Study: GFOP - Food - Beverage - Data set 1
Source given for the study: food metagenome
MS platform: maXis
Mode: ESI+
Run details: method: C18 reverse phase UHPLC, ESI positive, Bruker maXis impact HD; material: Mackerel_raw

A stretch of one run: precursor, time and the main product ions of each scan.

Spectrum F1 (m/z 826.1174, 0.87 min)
strong (>30%): 622.0288
medium (5-30%): 188.0704 205.0976 623.0305
weak (<5%): 189.0737 624.0324

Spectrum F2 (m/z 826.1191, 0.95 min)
strong (>30%): 622.0280
medium (5-30%): 188.0710 205.0967 623.0317
weak (<5%): 189.0734 206.1015

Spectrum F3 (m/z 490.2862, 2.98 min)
strong (>30%): 187.1446 215.1388 272.1612
medium (5-30%): 72.0799 74.0609 86.0971 119.0827 129.1014 143.1189 157.0945 171.1125 173.1292 185.0965 197.1287 201.1249 216.1393 219.1347 229.1172 230.1184 243.1349 260.1318 273.1677

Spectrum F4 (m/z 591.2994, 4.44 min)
strong (>30%): 126.0219 278.1426 296.1509
medium (5-30%): 86.1010 127.0227 135.1152 153.1252 279.1442 297.1538 298.1490 370.1206
weak (<5%): 155.0899 184.0724 187.1412 227.1763 352.1063

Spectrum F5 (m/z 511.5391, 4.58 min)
strong (>30%): 335.2366 353.2477 460.2515 478.2629
medium (5-30%): 120.0801 126.0218 197.1318 208.0654 209.1335 225.1642 227.1438 253.1602 267.1749 293.1918 317.2283 336.2383 352.1594 354.2526 371.2601 461.2538 479.2635 496.2726

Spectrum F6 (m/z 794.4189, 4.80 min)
strong (>30%): 462.2675
medium (5-30%): 337.2528 338.2566 463.2713 464.2687 480.2781 481.2803 498.2888
weak (<5%): 126.0223 227.1448 319.2427 482.2773 499.2928 500.2150 516.2991

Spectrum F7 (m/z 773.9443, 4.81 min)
strong (>30%): 462.2677
medium (5-30%): 337.2530 338.2562 463.2708 464.2682 480.2782 481.2812 498.2885
weak (<5%): 126.0218 227.1425 319.2422 482.2812 499.2914 516.2988

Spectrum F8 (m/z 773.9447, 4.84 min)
strong (>30%): 462.2676
medium (5-30%): 337.2530 338.2559 463.2712 464.2691 480.2780 481.2809 498.2887
weak (<5%): 126.0221 208.0631 227.1433 319.2418 482.2782 499.2917 516.2979

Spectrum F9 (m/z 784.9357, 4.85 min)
strong (>30%): 462.2676 538.2812
medium (5-30%): 148.0036 319.2418 337.2527 338.2563 395.2564 413.2660 463.2713 464.2689 480.2785 481.2824 484.2520 498.2874 502.2602 520.2687 521.2739 539.2847 540.2833
weak (<5%): 414.2711 499.2906 503.2657

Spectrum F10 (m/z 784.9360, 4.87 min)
strong (>30%): 462.2668 538.2810
medium (5-30%): 337.2527 395.2553 413.2664 463.2704 464.2680 480.2769 481.2802 484.2501 498.2860 502.2598 503.2617 516.2968 520.2702 521.2748 539.2836 540.2845
weak (<5%): 148.0043 338.2545 485.2544 499.2871

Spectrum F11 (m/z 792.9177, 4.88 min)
strong (>30%): 462.2675
medium (5-30%): 337.2513 463.2708 464.2679 480.2784 481.2806 498.2891 500.2144 538.2838
weak (<5%): 208.0654 227.1430 319.2433 338.2561 499.2918 501.2175 516.2965 518.2247 520.2712 554.2489

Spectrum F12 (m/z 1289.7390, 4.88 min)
strong (>30%): 462.2675 480.2777 498.2889 516.2979 1031.5894 1032.5958
medium (5-30%): 337.2494 463.2720 464.2681 481.2818 482.2777 499.2904 500.2911 517.3028 1033.5951 1034.5898
weak (<5%): 518.2963 1013.5890 1014.5878

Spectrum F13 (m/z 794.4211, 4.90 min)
strong (>30%): 462.2679
medium (5-30%): 337.2527 338.2566 463.2700 464.2639 480.2772 481.2812 498.2862 500.2156 538.2776
weak (<5%): 227.1416 319.2480 320.2452 484.2489 499.2884 501.2180 502.2582 516.2991 518.2183 520.2710 539.2856 554.2496

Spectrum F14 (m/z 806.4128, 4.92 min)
strong (>30%): 502.2589 520.2712 538.2818
medium (5-30%): 148.0059 395.2565 413.2657 414.2701 462.2674 463.2707 480.2820 484.2466 503.2618 521.2723 539.2833 540.2795 560.2581
weak (<5%): 337.2501 485.2505 504.2648 522.2640 538.2001 561.2612

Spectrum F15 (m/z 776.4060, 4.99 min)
strong (>30%): 480.2775
medium (5-30%): 126.0217 337.2518 355.2641 462.2675 481.2797 482.2809 498.2911 520.2695
weak (<5%): 128.0168 319.2440 338.2592 356.2635 463.2718 464.2582 480.1978 499.2931 542.2543

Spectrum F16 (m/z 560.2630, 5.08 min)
strong (>30%): 560.2620
weak (<5%): 325.1047 524.2477

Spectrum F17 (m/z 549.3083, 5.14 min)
strong (>30%): 415.3212
medium (5-30%): 159.1140 379.3018 397.3112 398.3116 416.3262 433.3309 495.2794 518.1985
weak (<5%): 133.0981 145.0998 147.1129 161.1326 201.1594 213.1641 215.1794 227.1804 241.1962 253.1915 417.3283 434.3325 536.2130

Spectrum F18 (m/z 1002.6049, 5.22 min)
strong (>30%): 464.2835 465.2867
medium (5-30%): 466.2845 482.2937 483.2969
weak (<5%): 500.3043

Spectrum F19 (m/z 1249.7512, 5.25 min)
strong (>30%): 464.2833 482.2935
medium (5-30%): 465.2864 466.2845 483.2974 500.3039 999.6001 1000.6037
weak (<5%): 484.2936 501.3071 981.5905 1001.6041

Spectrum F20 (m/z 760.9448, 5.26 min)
strong (>30%): 464.2831 486.2657 522.2866
medium (5-30%): 148.0029 339.2685 465.2869 466.2851 482.2976 487.2697 504.2773 505.2804 523.2908
weak (<5%): 126.0209 201.1655 208.0626 215.1781 464.1958 467.2826 483.2904 488.2691 506.2802 524.2875

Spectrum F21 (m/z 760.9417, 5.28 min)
strong (>30%): 464.2839 522.2872
medium (5-30%): 148.0045 339.2663 465.2865 466.2828 482.2929 486.2659 487.2681 504.2729 505.2796 523.2877
weak (<5%): 201.1616 208.0624 302.1393 483.2984 488.2704 506.2844 524.2828

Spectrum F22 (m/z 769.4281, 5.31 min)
strong (>30%): 464.2831 522.2846
medium (5-30%): 339.2683 465.2836 466.2867 486.2639 487.2722 502.2276 504.2785 505.2733 523.2870 544.2731
weak (<5%): 126.0202 175.1473 201.1625 215.1779 277.1038 376.1660 482.2890 503.2346 520.2376 538.2469

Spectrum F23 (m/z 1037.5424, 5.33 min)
strong (>30%): 464.2827 465.2855 522.2861
medium (5-30%): 466.2831 482.2945 483.2911 486.2646 500.3040 501.3053 502.2279 504.2755 523.2907 524.2852 544.2673 545.2728 965.5083 966.5114 967.5081 983.5168 1001.5353 1021.5797 1037.5355

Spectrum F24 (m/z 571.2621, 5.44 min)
strong (>30%): 571.2617
medium (5-30%): 457.3295 475.3389 476.3449 553.2488
weak (<5%): 439.3182 458.3348 473.2922 491.3062 535.2386 537.2748 554.2546 555.3005

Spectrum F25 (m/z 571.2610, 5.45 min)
strong (>30%): 571.2617
medium (5-30%): 439.3166 457.3323 475.3387 476.3410 553.2570
weak (<5%): 440.3211 458.3314 535.2394 554.2490 569.2435

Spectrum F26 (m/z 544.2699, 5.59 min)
strong (>30%): 544.2679
weak (<5%): 184.0762

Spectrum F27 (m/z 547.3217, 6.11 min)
strong (>30%): 199.0219 547.3242
medium (5-30%): 163.0020 181.0105 200.0238 217.0345
weak (<5%): 285.0989 413.2984

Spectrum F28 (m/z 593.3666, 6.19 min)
strong (>30%): 381.3140 399.3257 417.3363 418.3407
medium (5-30%): 97.0647 141.0166 145.0998 159.0910 177.1258 203.1471 215.1401 223.2070 229.1566 271.2007 381.2755 382.3112 400.3309 417.2700

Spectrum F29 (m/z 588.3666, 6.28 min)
strong (>30%): 104.1079 184.0735 588.3646
medium (5-30%): 86.0975 185.0760 258.1080
weak (<5%): 124.9994 570.3578

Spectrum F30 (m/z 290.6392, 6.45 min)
strong (>30%): 104.1089 124.9992 184.0734 198.9691 240.0981
medium (5-30%): 86.0968 98.9842 112.9891 131.0019 136.9316 149.0108 154.9425 162.9482 166.0636 172.9534 180.9554 181.0255 190.9624 211.0675 216.9788 228.9764 258.0425

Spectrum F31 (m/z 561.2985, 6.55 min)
strong (>30%): 104.1069 505.2326
medium (5-30%): 146.9819 341.1794 359.2583 477.1702 506.2350 524.3128
weak (<5%): 86.0970 184.0725 381.2419 461.2066 531.7578 561.2990

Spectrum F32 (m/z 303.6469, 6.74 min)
strong (>30%): 125.0002 184.0739
medium (5-30%): 86.0979 98.9847 104.1074 112.9907 115.9778 131.0011 136.9317 141.0236 154.9424 162.9436 166.0629 172.9537 180.9575 181.0245 190.9650 198.9674 216.9780 227.0629 228.9789 240.1003

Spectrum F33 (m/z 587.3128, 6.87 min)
strong (>30%): 104.1071 531.2480
medium (5-30%): 86.0983 127.0362 146.9819 385.2766 471.2448 487.2253 525.2570 526.2601 532.2495 584.3260 585.3373
weak (<5%): 184.0774 313.2722 336.1404 367.1920 407.2682 459.2553 518.3270 532.2070 533.2576

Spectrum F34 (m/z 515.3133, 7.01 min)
strong (>30%): 104.1069 459.2481
medium (5-30%): 146.9816 313.2747 460.2513 478.3306
weak (<5%): 86.0964 184.0727 314.2776 479.3327 485.7744 515.3156

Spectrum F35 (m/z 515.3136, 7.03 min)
strong (>30%): 104.1070 459.2487
medium (5-30%): 146.9815 313.2737 460.2512
weak (<5%): 86.0963 184.0721 314.2776 415.2271 478.3291 485.7769 486.2793 515.3162

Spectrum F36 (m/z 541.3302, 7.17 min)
strong (>30%): 104.1072 485.2639
medium (5-30%): 146.9819 339.2898 486.2661 504.3473 541.3303
weak (<5%): 86.0966 184.0730 340.2942 441.2433 475.2168 505.3476 511.7934

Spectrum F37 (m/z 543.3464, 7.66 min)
strong (>30%): 104.1060 487.2786
medium (5-30%): 146.9815 184.0742 341.3058 355.3199 488.2825
weak (<5%): 86.0962 104.0690 105.1108 139.0174 164.9907 342.3055 356.3233 489.2858 506.3660 543.3425

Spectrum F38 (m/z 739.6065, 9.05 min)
strong (>30%): 184.0740 381.2973
medium (5-30%): 185.0791 282.2769 382.3016 395.3130
weak (<5%): 383.3035 681.4801 736.5674

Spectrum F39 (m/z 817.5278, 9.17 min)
strong (>30%): 184.0731 683.5404 684.5417
medium (5-30%): 145.1004 201.1637 213.1630 227.1808 253.1951 285.2216 363.3067 381.3154 665.5290 666.5339 685.5450 701.5500 702.5563 763.4963
weak (<5%): 159.1156 185.0757 255.2083 267.2087 764.4974

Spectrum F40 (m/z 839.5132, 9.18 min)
strong (>30%): 184.0732 759.5528 760.5557
medium (5-30%): 651.5323 741.5459 742.5452 761.5605
weak (<5%): 185.0765 652.5358 653.5528 683.5391 684.5446 685.5467 719.5605 720.5578 723.5337 743.5468 762.5562 782.5620 836.6410

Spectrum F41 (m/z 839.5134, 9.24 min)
strong (>30%): 184.0737 759.5533 760.5575
medium (5-30%): 185.0775 651.5328 652.5424 653.5510 741.5432 742.5479 761.5618 782.5631
weak (<5%): 654.5529 683.5357 684.5357 685.5557 719.5623 720.5616 723.5287 743.5546 760.4608 783.5694 836.6133

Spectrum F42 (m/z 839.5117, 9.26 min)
strong (>30%): 184.0733 759.5538 760.5565
medium (5-30%): 185.0799 651.5350 652.5393 653.5530 741.5446 742.5458 761.5651 782.5632
weak (<5%): 146.9842 599.5004 684.5453 719.5593 720.5616 723.5023 724.5300 743.5562 759.4393 762.5686 836.6129

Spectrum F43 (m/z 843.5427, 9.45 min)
strong (>30%): 184.0733 709.5549
medium (5-30%): 185.0767 311.2381 381.3152 691.5438 692.5440 710.5581 711.5618 727.5662 728.5693
weak (<5%): 145.1001 146.9824 173.1320 201.1625 253.1935 399.3276 729.5701 745.5806 782.5684 789.5082 790.5147

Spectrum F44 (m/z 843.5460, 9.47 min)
strong (>30%): 184.0736 709.5555 710.5601
medium (5-30%): 159.1167 161.1335 201.1641 213.1618 215.1816 227.1794 253.1939 255.2116 311.2362 363.3047 381.3144 399.3234 691.5461 692.5497 711.5616 727.5656 728.5698 789.5090 790.5189

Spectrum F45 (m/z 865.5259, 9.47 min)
strong (>30%): 184.0733
medium (5-30%): 767.5601 785.5696 786.5729
weak (<5%): 679.5624 768.5650 787.5758

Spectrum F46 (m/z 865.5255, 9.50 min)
strong (>30%): 184.0734 785.5690
medium (5-30%): 767.5610 786.5730
weak (<5%): 185.0768 768.5591 787.5745

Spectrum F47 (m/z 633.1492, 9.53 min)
strong (>30%): 633.1503
medium (5-30%): 223.0625 225.0427 285.0103 355.0706 357.0678 358.0695 361.0289
weak (<5%): 142.9396 184.0742 224.0652 299.0640 301.0609 356.0726 362.0238 373.0948

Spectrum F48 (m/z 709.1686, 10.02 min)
strong (>30%): 707.1705 709.1699
medium (5-30%): 184.0737
weak (<5%): 357.0648

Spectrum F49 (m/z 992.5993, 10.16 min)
strong (>30%): 305.9799 992.6042
medium (5-30%): 303.9884 306.9808
weak (<5%): 104.1077 283.9973 289.9811 307.9861 971.8541 990.5659 990.6259

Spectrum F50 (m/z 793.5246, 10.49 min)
strong (>30%): 184.0737 713.5693 714.5738
medium (5-30%): 190.9001 637.5618 638.5615 651.5408 663.5632 664.5923 673.5789 695.5600 696.5602 715.5846
weak (<5%): 652.5427 674.5571 713.4456 716.5691

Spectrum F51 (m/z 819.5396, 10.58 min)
strong (>30%): 184.0735 739.5850 740.5909
medium (5-30%): 185.0754 699.5883 700.5975 721.5714 722.5782 741.5904 815.5297 816.5226 817.5270

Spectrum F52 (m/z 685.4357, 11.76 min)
strong (>30%): 685.4358
weak (<5%): 553.3361
